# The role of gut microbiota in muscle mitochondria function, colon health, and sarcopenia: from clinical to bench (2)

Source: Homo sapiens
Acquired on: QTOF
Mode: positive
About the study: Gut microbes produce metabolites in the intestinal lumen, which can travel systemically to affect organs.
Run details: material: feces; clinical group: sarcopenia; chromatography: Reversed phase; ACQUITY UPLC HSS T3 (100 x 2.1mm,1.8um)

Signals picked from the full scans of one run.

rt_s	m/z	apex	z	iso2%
240	204.124	3.1e2	-	-
240	182.082	1.5e3	-	-
240	164.070	1.3e3	-	-
240	345.119	7.9e2	-	-
240	325.081	5.1e2	-	-
241	202.050	6.8e2	-	-
241	289.154	4.4e2	-	-
241	359.157	2.9e2	-	-
241	141.040	2.5e2	-	-
241	181.122	9.8e2	-	-
241	507.254	4.3e2	-	-
241	214.988	2.5e2	-	-
242	829.437	9.0e2	-	-
242	158.118	8.5e2	-	-
242	423.738	7.1e2	-	-
242	421.260	6.5e2	-	-
242	542.808	2.7e2	-	-
242	297.168	9.7e2	-	-
243	411.235	8.4e2	-	-
243	113.060	5.8e2	-	-
243	127.076	4.2e2	-	-
243	257.175	3.9e2	-	-
243	97.065	3.5e2	-	-
243	273.167	5.5e2	-	-
243	349.249	5.4e2	-	-
244	562.343	6.4e2	2	-
244	343.172	5.0e2	-	-
244	784.488	1.4e3	1	-
244	222.076	1.1e3	-	-
244	789.442	6.5e2	-	-
244	564.820	6.3e2	2	-
244	377.169	6.1e2	-	-
244	401.262	5.2e2	-	-
244	403.739	4.9e2	-	-
244	381.188	3.1e2	-	-
245	509.271	1.5e3	1	-
245	206.081	7.9e2	-	-
245	244.028	7.4e2	-	-
245	176.070	7.0e2	-	-
245	279.158	5.1e2	-	-
245	130.159	4.3e2	-	-
245	160.076	3.2e2	-	-
245	367.186	6.7e2	-	-
245	443.272	6.7e2	-	-
245	451.268	5.5e2	-	-
246	868.507	1.2e3	-	-
246	440.217	6.7e2	-	-
246	873.463	5.8e2	-	-
246	421.219	5.5e2	-	-
246	445.749	5.1e2	-	-
246	438.201	4.6e2	-	-
246	389.168	3.5e2	-	-
246	392.133	7.9e2	-	-
246	269.137	7.8e2	-	-
247	193.122	8.5e2	-	-
247	397.089	7.8e2	-	-
247	586.834	9.8e2	2	-
247	263.094	8.9e2	-	-
247	141.023	5.8e2	-	-
247	609.333	4.4e2	-	-
247	85.065	3.5e2	-	-
248	584.356	1.2e3	2	-
248	202.042	9.5e2	-	-
248	109.101	4.9e2	-	-
248	124.076	5.1e2	-	-
248	187.064	3.8e2	-	-
248	167.072	2.9e2	-	-
248	79.055	2.9e2	-	-
249	136.076	1.0e3	-	-
249	828.512	6.5e2	-	-
249	305.148	4.9e2	-	-
249	611.196	8.1e2	-	-
249	183.084	6.7e2	-	-
249	633.177	6.6e2	-	-
249	253.105	5.0e2	-	-
249	195.102	3.3e2	-	-
249	219.137	2.4e2	-	-
250	313.162	8.2e2	-	-
250	607.311	5.8e2	-	-
250	912.533	5.3e2	-	-
250	465.286	5.3e2	-	-
250	616.834	3.5e2	-	-
250	451.269	7.6e2	-	-
250	395.291	5.9e2	-	-
250	383.211	3.4e2	-	-
251	237.148	6.3e2	-	-
251	611.332	5.8e2	-	-
251	230.074	4.7e2	-	-
251	391.209	3.7e2	-	-
251	255.159	5.4e2	-	-
251	321.170	4.0e2	-	-
251	102.969	3.9e2	-	-
251	367.208	3.6e2	-	-
252	355.173	3.2e2	-	-
252	386.185	1.1e3	-	-
252	295.152	9.9e2	-	-
252	489.245	5.3e2	-	-
252	337.164	4.5e2	-	-
252	392.242	2.8e2	-	-
252	213.149	2.7e2	-	-
252	633.336	7.1e2	2	-
253	195.137	4.8e2	-	-
253	638.846	4.8e2	-	-
253	487.298	4.6e2	-	-
253	316.111	5.2e2	-	-
253	235.132	4.5e2	-	-
253	267.158	2.8e2	-	-
254	381.199	7.6e2	-	-
254	311.147	7.4e2	-	-
254	309.179	6.1e2	-	-
254	277.110	1.2e3	-	-
254	609.329	6.1e2	-	-
254	195.118	5.8e2	-	-
254	197.132	4.3e2	-	-
254	367.185	4.1e2	-	-
255	995.551	1.4e3	-	-
255	484.301	1.2e3	1	-
255	655.351	7.0e2	2	-
255	155.086	6.4e2	-	-
255	421.219	6.4e2	-	-
255	169.102	6.1e2	-	-
255	660.861	4.5e2	-	-
255	303.170	3.4e2	-	-
255	667.332	9.7e2	1	-
255	137.097	7.2e2	-	-
255	119.085	4.4e2	-	-
255	469.278	3.1e2	-	-
256	183.102	1.5e3	-	-
256	223.094	9.4e2	-	-
256	353.169	6.8e2	-	-
256	277.141	3.5e2	-	-
256	339.120	8.5e2	-	-
256	281.117	8.2e2	-	-
256	312.144	7.5e2	-	-
256	141.023	5.4e2	-	-
256	198.113	5.2e2	-	-
256	355.093	5.1e2	-	-
256	663.336	3.5e2	-	-
256	661.363	3.5e2	-	-
257	383.214	4.7e2	-	-
257	267.120	9.5e2	-	-
257	373.173	4.0e2	-	-
257	95.049	2.9e2	-	-
258	677.363	1.1e3	2	-
258	682.873	6.5e2	2	-
258	685.350	3.9e2	-	-
259	707.364	5.8e2	2	-
259	317.100	4.5e2	-	-
260	305.144	7.7e2	-	-
260	466.291	4.0e2	-	-
260	699.376	1.3e3	2	-
260	704.885	7.4e2	2	-
261	83.086	5.8e2	-	-
261	451.268	3.8e2	-	-
261	101.096	3.6e2	-	-
261	264.075	4.2e2	-	-
262	55.054	4.7e2	-	-
262	201.087	2.9e2	-	-
262	721.389	1.3e3	2	-
262	726.898	8.6e2	2	-
262	729.376	6.0e2	2	-
262	245.123	3.0e2	-	-
263	339.191	1.3e3	-	-
263	375.128	4.6e2	-	-
263	57.071	3.4e2	-	-
264	294.167	7.5e2	-	-
264	365.204	3.6e2	-	-
265	743.402	1.3e3	2	-
265	748.912	9.4e2	2	-
265	272.185	8.9e2	-	-
265	751.389	5.1e2	2	-
265	269.137	4.9e2	-	-
265	451.232	3.1e2	-	-
265	609.327	1.5e3	1	-
265	502.296	9.1e2	-	-
265	246.043	6.8e2	-	-
265	211.133	6.2e2	-	-
265	483.259	4.5e2	-	-
265	367.208	4.3e2	-	-
266	375.188	7.0e2	-	-
266	523.227	6.0e2	-	-
266	303.170	4.0e2	-	-
266	383.204	3.5e2	-	-
266	335.196	1.1e3	-	-
266	136.076	7.3e2	-	-
266	377.146	6.4e2	-	-
266	223.132	3.7e2	-	-
266	357.180	3.3e2	-	-
266	607.312	3.0e2	-	-
266	87.044	2.9e2	-	-
267	765.415	1.3e3	2	-
267	770.924	7.5e2	2	-
267	773.401	6.1e2	2	-
267	514.971	3.3e2	-	-
268	355.183	7.3e2	-	-
268	333.181	1.0e3	1	-
268	195.138	5.1e2	-	-
268	130.159	3.7e2	-	-
268	527.995	3.7e2	-	-
269	787.428	1.1e3	2	-
